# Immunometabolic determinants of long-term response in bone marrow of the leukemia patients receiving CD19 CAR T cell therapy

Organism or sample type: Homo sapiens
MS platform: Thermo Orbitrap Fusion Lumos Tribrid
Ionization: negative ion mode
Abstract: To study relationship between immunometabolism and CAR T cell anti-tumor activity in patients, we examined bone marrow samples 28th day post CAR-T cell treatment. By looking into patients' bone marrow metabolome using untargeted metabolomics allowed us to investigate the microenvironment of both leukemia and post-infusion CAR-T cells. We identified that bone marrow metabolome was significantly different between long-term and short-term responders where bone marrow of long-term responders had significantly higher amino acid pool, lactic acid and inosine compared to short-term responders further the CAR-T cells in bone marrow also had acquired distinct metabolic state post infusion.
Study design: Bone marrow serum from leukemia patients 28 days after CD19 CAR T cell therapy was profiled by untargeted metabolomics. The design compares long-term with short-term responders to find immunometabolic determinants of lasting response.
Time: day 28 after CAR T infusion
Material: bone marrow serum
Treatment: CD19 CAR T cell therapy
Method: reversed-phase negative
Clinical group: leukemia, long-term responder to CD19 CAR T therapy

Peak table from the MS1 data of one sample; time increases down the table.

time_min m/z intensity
8.96 236.105 1.8e6
8.97 514.284 1.0e7
8.97 207.139 4.5e6
8.97 257.176 1.8e6
8.98 259.028 7.2e6
9.01 311.223 4.2e6
9.02 374.245 4.2e6
9.02 267.124 1.9e6
9.02 420.251 1.9e6
9.02 308.998 1.7e6
9.03 355.020 1.8e6
9.04 507.224 1.8e7
9.04 341.004 2.0e6
9.04 529.206 1.6e6
9.05 599.288 2.3e6
9.06 345.101 2.3e6
9.07 444.276 1.7e6
9.09 376.226 1.7e6
9.22 542.280 1.6e6
9.24 313.239 2.7e6
9.24 293.176 2.3e6
9.26 194.082 5.6e6
9.33 471.242 1.2e7
9.33 313.239 3.4e6
9.35 165.056 4.6e6
9.35 361.127 3.6e6
9.35 689.212 3.4e6
9.35 609.269 3.1e6
9.35 690.212 2.8e6
9.35 293.140 2.3e6
9.35 441.071 2.1e6
9.37 554.347 2.3e6
9.41 311.169 3.1e6
9.50 447.276 3.1e6
9.51 309.207 2.8e6
9.52 378.241 3.3e6
9.52 285.207 2.2e6
9.53 591.354 2.5e7
9.53 613.336 1.7e6
9.61 262.091 2.2e6
9.62 471.242 8.7e6
9.62 315.254 3.5e6
9.69 611.288 6.5e6
9.70 277.144 1.7e6
9.71 586.316 3.1e6
9.74 528.264 1.5e7
9.75 239.067 4.5e6
9.76 311.223 1.1e7
9.76 562.315 3.5e6
9.77 429.301 2.6e6
9.77 476.279 2.1e6
9.79 524.278 2.3e7
9.79 512.299 1.2e7
9.79 452.279 3.9e6
9.85 500.278 1.8e7
9.86 233.155 1.8e6
9.87 747.566 2.9e6
9.88 476.278 2.4e7
9.90 481.354 1.7e6
9.91 453.323 6.6e6
9.93 800.545 1.8e6
9.94 597.272 2.2e6
9.94 745.552 2.1e6
10.00 538.315 1.6e7
10.00 478.294 4.6e6
10.05 612.331 8.9e6
10.05 597.273 2.1e6
10.05 552.310 1.9e6
10.08 804.576 6.4e6
10.08 802.560 1.8e6
10.08 830.592 5.3e6
10.10 367.158 3.9e6
10.10 502.294 2.8e6
10.11 564.331 9.3e6
10.14 588.331 2.0e7
10.15 852.575 4.2e6
10.15 528.310 4.0e6
10.19 452.279 1.1e7
10.23 826.561 1.6e7
10.23 250.145 9.4e6
10.23 850.561 4.4e6
10.23 805.580 3.1e6
10.23 831.596 2.7e6
10.23 853.579 2.3e6
10.27 489.359 4.2e6
10.28 564.331 7.0e7
10.28 504.310 1.8e7
10.28 632.319 1.7e6
10.30 526.315 2.3e6
10.34 478.294 1.1e7
10.34 365.270 7.6e6
10.38 249.150 1.5e6
10.42 481.354 2.2e6
10.43 537.416 2.4e6
10.45 568.362 1.6e7
10.45 508.341 4.3e6
10.45 311.169 3.6e6
10.48 365.270 2.6e6
10.56 298.943 8.1e6
10.60 483.369 2.0e6
10.62 391.285 2.5e6
10.63 517.390 4.5e6
10.64 457.354 2.0e6
10.64 417.301 1.8e6
10.68 441.359 2.4e6
10.69 465.359 4.7e6
10.70 509.385 1.9e6
10.70 437.328 1.8e6
10.73 590.347 3.0e6
10.75 391.285 3.6e6
10.76 431.317 2.1e6
10.76 485.385 1.9e6
10.81 515.374 2.4e6
10.82 391.285 3.4e6
10.85 443.317 2.3e6
10.86 489.359 3.0e6
10.87 510.253 1.9e6
10.90 465.359 3.2e6
10.92 511.401 2.5e6
10.95 178.994 1.7e6
10.97 540.331 1.9e6
10.98 439.343 3.7e6
11.02 399.327 2.0e6
11.02 134.895 1.7e6
11.03 379.158 8.9e6
11.03 411.348 2.2e6
11.03 245.103 1.9e6
11.04 453.359 1.5e6
11.05 485.385 1.6e6
11.07 535.401 2.5e6
11.08 421.333 5.6e6
11.08 173.046 5.0e6
11.08 419.317 2.4e6
11.08 459.348 2.0e6
11.09 143.071 2.0e6
11.09 559.398 1.6e6
11.10 429.195 3.7e6
11.10 279.233 2.9e6
11.10 489.359 2.8e6
11.11 491.374 3.3e6
11.11 433.333 2.6e6
11.11 467.315 2.2e6
11.11 509.385 2.0e6
11.12 511.400 3.0e6
11.13 517.390 5.2e6
11.13 463.343 3.8e6
11.14 445.333 2.2e7
11.15 367.264 1.6e6
11.23 537.416 3.9e7
11.23 559.398 2.8e6
11.26 467.374 2.0e7
11.26 539.431 1.6e7
11.26 182.988 2.0e6
11.26 358.995 1.8e6
11.26 391.001 2.3e6
11.27 573.453 5.9e6
11.29 178.994 2.0e6
11.33 244.908 3.1e6
11.33 246.905 2.7e6
11.34 405.017 2.1e6
11.35 467.374 1.2e7
11.36 539.432 2.2e7
11.36 447.348 9.5e6
11.36 355.158 5.5e6
11.36 489.358 1.7e6
11.37 115.921 1.7e7
11.37 173.046 4.3e6
11.37 116.921 1.9e6
11.38 591.463 5.0e6
11.40 511.400 4.3e6
11.40 411.348 2.3e6
11.41 423.008 2.4e6
11.41 437.023 2.1e6
11.41 497.024 1.7e6
11.41 439.380 1.6e6
11.42 433.012 1.9e6
11.42 401.005 1.9e6
11.43 381.174 1.8e7
11.43 473.364 6.1e6
11.43 449.364 3.6e6
11.43 281.248 3.2e6
11.43 265.148 2.7e6
11.43 245.103 2.0e6
11.43 339.200 1.5e6
11.44 116.928 4.4e7
11.44 100.934 1.8e7
11.44 539.432 1.4e7
11.44 144.923 1.3e7
11.44 132.923 1.1e7
11.44 117.929 5.0e6
11.44 134.895 2.7e6
11.44 101.934 2.2e6
11.44 114.934 2.1e6
11.44 423.348 1.7e6
11.45 493.390 4.9e6
11.49 469.030 1.7e6
11.50 465.018 2.1e6
11.50 373.010 2.0e6
11.50 356.998 2.0e6
11.50 368.998 1.6e6
